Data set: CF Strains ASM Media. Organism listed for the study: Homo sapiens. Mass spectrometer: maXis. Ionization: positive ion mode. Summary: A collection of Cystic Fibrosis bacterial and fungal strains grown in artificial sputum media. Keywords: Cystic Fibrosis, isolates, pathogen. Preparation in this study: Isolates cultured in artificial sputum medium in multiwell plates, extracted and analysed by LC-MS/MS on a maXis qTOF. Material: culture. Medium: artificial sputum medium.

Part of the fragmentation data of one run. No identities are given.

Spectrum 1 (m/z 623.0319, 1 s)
| Ion m/z | Relative |
| :-: | :-: |
| 623.032 | 908 |
| 558.016 | 250 |
| 541.008 | 162 |
| 540.006 | 999 |
| 477.989 | 443 |
| 475.995 | 232 |
| 457.988 | 83 |
| 455.988 | 204 |
| 415.974 | 158 |
| 413.977 | 118 |
| 393.969 | 122 |
| 351.959 | 53 |
| 289.943 | 58 |
| 269.935 | 47 |
| 248.980 | 41 |
| 125.993 | 52 |

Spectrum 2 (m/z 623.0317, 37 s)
| Ion m/z | Relative |
| :-: | :-: |
| 623.033 | 999 |
| 558.016 | 376 |
| 541.008 | 120 |
| 540.007 | 918 |
| 477.989 | 358 |
| 475.994 | 137 |
| 457.987 | 76 |
| 455.986 | 237 |
| 415.973 | 124 |
| 413.976 | 154 |
| 393.970 | 162 |
| 391.979 | 42 |
| 371.963 | 43 |
| 353.959 | 73 |
| 352.944 | 59 |
| 351.959 | 48 |
| 331.955 | 143 |
| 291.938 | 42 |
| 287.949 | 44 |
| 274.932 | 53 |
| 168.001 | 42 |
| 125.991 | 42 |

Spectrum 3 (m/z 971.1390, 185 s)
| Ion m/z | Relative |
| :-: | :-: |
| 809.333 | 76 |
| 623.026 | 139 |
| 622.029 | 999 |
| 578.100 | 98 |
| 543.194 | 78 |
| 515.219 | 108 |
| 470.948 | 81 |
| 433.197 | 78 |
| 372.089 | 118 |
| 368.188 | 83 |
| 353.290 | 81 |
| 351.119 | 272 |
| 350.117 | 835 |
| 346.168 | 78 |
| 290.099 | 101 |
| 218.031 | 84 |
| 212.081 | 92 |
| 211.076 | 78 |
| 191.077 | 85 |
| 175.066 | 85 |
| 160.042 | 108 |
| 106.066 | 179 |

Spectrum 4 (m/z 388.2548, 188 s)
| Ion m/z | Relative |
| :-: | :-: |
| 378.841 | 164 |
| 313.204 | 127 |
| 296.999 | 132 |
| 239.120 | 130 |
| 225.998 | 119 |
| 213.162 | 121 |
| 198.979 | 119 |
| 188.955 | 123 |
| 181.002 | 121 |
| 165.104 | 186 |
| 163.041 | 132 |
| 157.139 | 117 |
| 149.024 | 999 |
| 147.088 | 121 |
| 144.047 | 130 |
| 134.074 | 117 |
| 131.974 | 136 |
| 120.083 | 132 |
| 112.051 | 123 |
| 109.099 | 123 |
| 89.065 | 119 |
| 80.953 | 119 |

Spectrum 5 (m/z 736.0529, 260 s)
| Ion m/z | Relative |
| :-: | :-: |
| 719.021 | 79 |
| 645.007 | 164 |
| 644.010 | 999 |
| 640.026 | 97 |
| 622.036 | 91 |
| 602.479 | 94 |
| 566.810 | 91 |
| 533.022 | 82 |
| 431.064 | 82 |
| 377.013 | 92 |
| 373.213 | 89 |
| 365.906 | 130 |
| 309.072 | 103 |
| 265.152 | 80 |
| 265.084 | 77 |
| 244.128 | 97 |
| 240.175 | 95 |
| 229.159 | 79 |
| 218.039 | 82 |
| 133.093 | 80 |
| 117.100 | 79 |
| 115.035 | 77 |

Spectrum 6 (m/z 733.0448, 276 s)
| Ion m/z | Relative |
| :-: | :-: |
| 708.924 | 131 |
| 678.998 | 112 |
| 660.974 | 153 |
| 646.008 | 117 |
| 645.232 | 139 |
| 645.013 | 303 |
| 644.074 | 177 |
| 644.010 | 999 |
| 597.289 | 110 |
| 579.095 | 131 |
| 573.064 | 148 |
| 524.096 | 139 |
| 517.220 | 127 |
| 513.141 | 115 |
| 494.209 | 134 |
| 427.711 | 127 |
| 377.013 | 186 |
| 367.170 | 136 |
| 351.242 | 203 |
| 300.121 | 127 |
| 149.011 | 134 |
| 115.036 | 184 |

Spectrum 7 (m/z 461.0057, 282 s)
| Ion m/z | Relative |
| :-: | :-: |
| 461.002 | 230 |
| 380.048 | 176 |
| 368.016 | 301 |
| 367.072 | 141 |
| 367.017 | 507 |
| 366.024 | 298 |
| 365.019 | 312 |
| 355.942 | 177 |
| 354.943 | 505 |
| 352.949 | 410 |
| 302.122 | 200 |
| 301.122 | 999 |
| 285.089 | 271 |
| 276.037 | 126 |
| 275.039 | 636 |
| 211.074 | 223 |
| 210.067 | 368 |
| 202.952 | 171 |
| 165.069 | 132 |
| 153.001 | 286 |
| 152.063 | 129 |
| 53.950 | 126 |

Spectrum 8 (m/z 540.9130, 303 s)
| Ion m/z | Relative |
| :-: | :-: |
| 540.917 | 329 |
| 538.916 | 228 |
| 458.951 | 109 |
| 446.914 | 122 |
| 382.036 | 343 |
| 381.032 | 999 |
| 380.033 | 120 |
| 379.034 | 713 |
| 355.944 | 123 |
| 354.944 | 966 |
| 353.953 | 270 |
| 352.950 | 713 |
| 329.363 | 102 |
| 274.023 | 117 |
| 261.127 | 95 |
| 232.929 | 91 |
| 211.068 | 148 |
| 210.068 | 481 |
| 202.954 | 153 |
| 200.956 | 98 |
| 153.003 | 441 |
| 102.069 | 115 |

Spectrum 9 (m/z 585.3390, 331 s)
| Ion m/z | Relative |
| :-: | :-: |
| 585.340 | 351 |
| 558.015 | 115 |
| 550.049 | 92 |
| 469.336 | 88 |
| 414.985 | 101 |
| 372.224 | 115 |
| 371.218 | 637 |
| 329.172 | 88 |
| 325.221 | 103 |
| 324.219 | 383 |
| 283.177 | 92 |
| 255.165 | 94 |
| 243.188 | 106 |
| 219.080 | 90 |
| 217.125 | 114 |
| 216.123 | 999 |
| 203.109 | 131 |
| 202.107 | 243 |
| 159.065 | 94 |
| 124.120 | 151 |
| 123.116 | 248 |
| 91.966 | 86 |

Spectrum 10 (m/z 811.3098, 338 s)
| Ion m/z | Relative |
| :-: | :-: |
| 427.134 | 112 |
| 426.139 | 146 |
| 425.220 | 103 |
| 425.136 | 999 |
| 329.046 | 46 |
| 307.007 | 43 |
| 131.005 | 44 |
| 107.087 | 42 |

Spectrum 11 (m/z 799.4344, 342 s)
| Ion m/z | Relative |
| :-: | :-: |
| 767.315 | 71 |
| 706.983 | 68 |
| 673.792 | 80 |
| 673.060 | 64 |
| 647.966 | 80 |
| 587.058 | 92 |
| 566.218 | 67 |
| 551.513 | 75 |
| 503.118 | 68 |
| 456.030 | 67 |
| 413.268 | 148 |
| 413.189 | 91 |
| 411.207 | 64 |
| 410.162 | 340 |
| 409.160 | 999 |
| 409.050 | 75 |
| 405.844 | 71 |
| 387.091 | 73 |
| 354.075 | 73 |
| 297.085 | 69 |
| 179.065 | 65 |
| 177.007 | 80 |

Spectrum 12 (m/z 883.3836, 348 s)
| Ion m/z | Relative |
| :-: | :-: |
| 862.300 | 111 |
| 844.008 | 113 |
| 747.325 | 147 |
| 681.035 | 119 |
| 659.043 | 103 |
| 653.996 | 119 |
| 622.019 | 126 |
| 518.966 | 111 |
| 456.875 | 98 |
| 455.201 | 145 |
| 454.193 | 406 |
| 453.541 | 115 |
| 453.188 | 999 |
| 451.195 | 113 |
| 449.242 | 96 |
| 429.110 | 98 |
| 411.102 | 120 |
| 389.194 | 124 |
| 353.193 | 124 |
| 265.177 | 94 |
| 229.122 | 135 |
| 221.150 | 137 |

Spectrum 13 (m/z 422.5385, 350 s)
| Ion m/z | Relative |
| :-: | :-: |
| 374.189 | 327 |
| 365.078 | 353 |
| 356.158 | 333 |
| 345.291 | 444 |
| 339.260 | 418 |
| 304.969 | 418 |
| 295.162 | 464 |
| 290.180 | 536 |
| 289.013 | 333 |
| 288.898 | 359 |
| 286.861 | 438 |
| 253.152 | 333 |
| 206.125 | 340 |
| 202.132 | 450 |
| 167.028 | 555 |
| 149.015 | 353 |
| 143.096 | 372 |
| 141.144 | 444 |
| 140.012 | 431 |
| 132.004 | 424 |
| 131.001 | 999 |
| 129.011 | 372 |

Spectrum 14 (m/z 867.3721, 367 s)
| Ion m/z | Relative |
| :-: | :-: |
| 456.172 | 72 |
| 455.171 | 102 |
| 454.173 | 317 |
| 453.168 | 999 |
| 437.197 | 47 |

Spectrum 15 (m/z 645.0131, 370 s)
| Ion m/z | Relative |
| :-: | :-: |
| 629.024 | 317 |
| 609.112 | 310 |
| 580.199 | 385 |
| 552.125 | 405 |
| 551.137 | 398 |
| 546.083 | 391 |
| 518.934 | 310 |
| 515.268 | 317 |
| 488.150 | 324 |
| 487.198 | 297 |
| 483.873 | 304 |
| 469.189 | 432 |
| 439.191 | 317 |
| 438.225 | 466 |
| 437.200 | 999 |
| 403.124 | 310 |
| 360.092 | 412 |
| 341.137 | 391 |
| 338.828 | 371 |
| 335.215 | 365 |
| 253.145 | 331 |
| 133.081 | 290 |

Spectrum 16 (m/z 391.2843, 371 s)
| Ion m/z | Relative |
| :-: | :-: |
| 308.300 | 104 |
| 301.214 | 93 |
| 292.913 | 100 |
| 247.138 | 136 |
| 237.113 | 102 |
| 203.176 | 93 |
| 191.021 | 91 |
| 167.030 | 168 |
| 164.976 | 96 |
| 163.115 | 96 |
| 150.029 | 121 |
| 149.024 | 999 |
| 146.080 | 115 |
| 142.097 | 174 |
| 141.130 | 106 |
| 135.080 | 100 |
| 133.085 | 130 |
| 129.099 | 91 |
| 111.049 | 125 |
| 84.079 | 111 |
| 83.049 | 106 |
| 66.958 | 160 |

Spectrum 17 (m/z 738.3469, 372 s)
| Ion m/z | Relative |
| :-: | :-: |
| 644.009 | 68 |
| 601.138 | 99 |
| 582.194 | 68 |
| 514.133 | 70 |
| 497.263 | 69 |
| 468.355 | 70 |
| 467.228 | 82 |
| 444.263 | 73 |
| 438.804 | 73 |
| 438.196 | 340 |
| 437.192 | 999 |
| 413.278 | 75 |
| 392.988 | 68 |
| 367.204 | 73 |
| 324.142 | 94 |
| 296.167 | 75 |
| 277.144 | 86 |
| 248.070 | 126 |
| 221.112 | 76 |
| 216.144 | 84 |
| 155.038 | 81 |
| 140.123 | 68 |

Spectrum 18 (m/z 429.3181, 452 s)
| Ion m/z | Relative |
| :-: | :-: |
| 429.318 | 999 |
| 427.345 | 151 |
| 386.274 | 101 |
| 353.212 | 209 |
| 352.961 | 103 |
| 335.186 | 127 |
| 324.326 | 177 |
| 311.295 | 105 |
| 298.210 | 115 |
| 282.889 | 121 |
| 266.221 | 131 |
| 216.188 | 121 |
| 199.142 | 117 |
| 198.024 | 113 |
| 168.083 | 121 |
| 157.109 | 129 |
| 156.054 | 137 |
| 149.017 | 121 |
| 133.105 | 113 |
| 130.067 | 105 |
| 124.045 | 115 |
| 97.107 | 107 |

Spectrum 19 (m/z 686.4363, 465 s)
| Ion m/z | Relative |
| :-: | :-: |
| 686.435 | 999 |
| 683.434 | 250 |
| 608.294 | 177 |
| 592.286 | 196 |
| 549.506 | 311 |
| 547.446 | 234 |
| 508.989 | 204 |
| 460.916 | 192 |
| 435.048 | 177 |
| 430.272 | 169 |
| 428.106 | 265 |
| 414.286 | 238 |
| 366.123 | 173 |
| 325.278 | 265 |
| 298.990 | 200 |
| 298.250 | 184 |
| 297.241 | 311 |
| 297.205 | 177 |
| 294.282 | 181 |
| 292.083 | 227 |
| 259.255 | 181 |
| 177.113 | 254 |

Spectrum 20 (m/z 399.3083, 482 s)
| Ion m/z | Relative |
| :-: | :-: |
| 399.308 | 999 |
| 397.101 | 88 |
| 396.352 | 134 |
| 382.389 | 92 |
| 364.421 | 121 |
| 303.270 | 84 |
| 263.245 | 84 |
| 247.088 | 114 |
| 218.201 | 112 |
| 210.907 | 101 |
| 189.075 | 86 |
| 184.074 | 95 |
| 181.122 | 88 |
| 164.938 | 119 |
| 150.088 | 172 |
| 130.094 | 130 |
| 116.969 | 99 |
| 116.033 | 128 |
| 114.135 | 112 |
| 107.082 | 97 |
| 102.090 | 86 |
| 102.066 | 101 |

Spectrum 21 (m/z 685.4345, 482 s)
| Ion m/z | Relative |
| :-: | :-: |
| 685.434 | 999 |
| 665.427 | 117 |
| 588.035 | 94 |
| 585.402 | 94 |
| 573.344 | 98 |
| 553.342 | 144 |
| 519.265 | 98 |
| 459.513 | 120 |
| 454.460 | 111 |
| 440.191 | 94 |
| 413.273 | 109 |
| 378.279 | 135 |
| 337.213 | 98 |
| 333.202 | 109 |
| 310.181 | 94 |
| 297.163 | 104 |
| 289.189 | 122 |
| 229.059 | 117 |
| 189.111 | 104 |
| 166.089 | 117 |
| 120.089 | 148 |
| 104.057 | 130 |

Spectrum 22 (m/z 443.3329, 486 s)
| Ion m/z | Relative |
| :-: | :-: |
| 443.334 | 999 |
| 437.451 | 111 |
| 426.343 | 109 |
| 388.994 | 88 |
| 382.241 | 125 |
| 366.183 | 104 |
| 342.214 | 106 |
| 330.121 | 95 |
| 317.172 | 138 |
| 249.164 | 93 |
| 233.196 | 116 |
| 227.173 | 152 |
| 227.060 | 104 |
| 191.087 | 91 |
| 172.090 | 152 |
| 155.062 | 88 |
| 151.149 | 140 |
| 142.949 | 113 |
| 133.086 | 113 |
| 121.063 | 129 |
| 98.921 | 116 |
| 95.084 | 102 |

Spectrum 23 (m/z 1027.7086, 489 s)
| Ion m/z | Relative |
| :-: | :-: |
| 993.746 | 89 |
| 699.523 | 108 |
| 687.441 | 312 |
| 686.438 | 704 |
| 686.269 | 131 |
| 685.432 | 999 |
| 683.106 | 99 |
| 680.874 | 95 |
| 666.461 | 108 |
| 557.327 | 95 |
| 513.307 | 107 |
| 481.223 | 131 |
| 431.018 | 93 |
| 399.123 | 124 |
| 392.109 | 97 |
| 369.199 | 91 |
| 366.267 | 89 |
| 365.203 | 160 |
| 365.126 | 124 |
| 256.815 | 89 |
| 236.936 | 97 |
| 223.881 | 114 |

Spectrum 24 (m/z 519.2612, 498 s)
| Ion m/z | Relative |
| :-: | :-: |
| 519.262 | 999 |
| 500.361 | 105 |
| 481.010 | 100 |
| 436.181 | 122 |
| 364.182 | 120 |
| 345.247 | 116 |
| 343.223 | 124 |
| 322.298 | 109 |
| 311.309 | 140 |
| 257.246 | 133 |
| 242.903 | 131 |
| 211.971 | 122 |
| 188.128 | 131 |
| 185.114 | 102 |
| 184.071 | 109 |
| 181.119 | 113 |
| 178.967 | 120 |
| 149.986 | 133 |
| 147.042 | 135 |
| 120.048 | 122 |
| 109.122 | 133 |
| 107.056 | 137 |

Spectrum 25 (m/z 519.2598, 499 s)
| Ion m/z | Relative |
| :-: | :-: |
| 519.261 | 999 |
| 517.328 | 90 |
| 500.374 | 104 |
| 475.371 | 98 |
| 454.253 | 86 |
| 426.815 | 92 |
| 423.217 | 90 |
| 403.224 | 133 |
| 395.051 | 114 |
| 381.177 | 124 |
| 371.168 | 108 |
| 368.355 | 124 |
| 308.119 | 102 |
| 290.109 | 104 |
| 287.158 | 100 |
| 270.058 | 100 |
| 195.003 | 86 |
| 188.068 | 126 |
| 177.110 | 88 |
| 171.026 | 116 |
| 127.117 | 108 |
| 103.048 | 126 |

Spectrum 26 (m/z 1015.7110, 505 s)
| Ion m/z | Relative |
| :-: | :-: |
| 726.463 | 42 |
| 725.533 | 41 |
| 688.454 | 47 |
| 687.442 | 139 |
| 687.324 | 48 |
| 686.571 | 51 |
| 686.440 | 458 |
| 686.276 | 44 |
| 685.438 | 999 |
| 564.790 | 43 |
| 531.064 | 50 |
| 487.690 | 45 |
| 353.265 | 61 |
| 351.218 | 45 |
| 299.196 | 50 |
| 271.161 | 41 |
| 184.069 | 48 |
| 159.071 | 45 |

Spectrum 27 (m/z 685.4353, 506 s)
| Ion m/z | Relative |
| :-: | :-: |
| 685.437 | 534 |
| 355.269 | 51 |
| 354.270 | 215 |
| 353.267 | 999 |

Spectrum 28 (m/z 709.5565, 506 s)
| Ion m/z | Relative |
| :-: | :-: |
| 382.744 | 49 |
| 381.286 | 65 |
| 380.287 | 384 |
| 379.282 | 902 |
| 363.170 | 51 |
| 354.270 | 278 |
| 353.267 | 999 |
| 223.010 | 46 |
| 220.855 | 53 |
| 190.818 | 54 |
| 186.077 | 66 |
| 185.075 | 78 |
| 184.073 | 235 |
| 180.822 | 42 |
| 126.123 | 42 |

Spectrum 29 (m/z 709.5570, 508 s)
| Ion m/z | Relative |
| :-: | :-: |
| 381.286 | 61 |
| 380.290 | 164 |
| 379.281 | 671 |
| 355.271 | 58 |
| 355.241 | 54 |
| 354.271 | 238 |
| 353.266 | 999 |
| 349.274 | 41 |
| 184.071 | 130 |
| 132.024 | 41 |
| 68.008 | 45 |

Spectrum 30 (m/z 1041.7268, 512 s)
| Ion m/z | Relative |
| :-: | :-: |
| 963.562 | 43 |
| 925.412 | 48 |
| 809.569 | 44 |
| 726.443 | 58 |
| 703.450 | 44 |
| 688.443 | 96 |
| 687.442 | 155 |
| 686.437 | 869 |
| 686.123 | 55 |
| 685.433 | 999 |
| 655.410 | 48 |
| 647.272 | 43 |
| 569.467 | 45 |
| 569.419 | 52 |
| 568.454 | 100 |
| 438.391 | 59 |
| 408.900 | 43 |
| 382.389 | 52 |
| 379.282 | 80 |
| 378.279 | 54 |
| 376.324 | 66 |
| 358.013 | 43 |
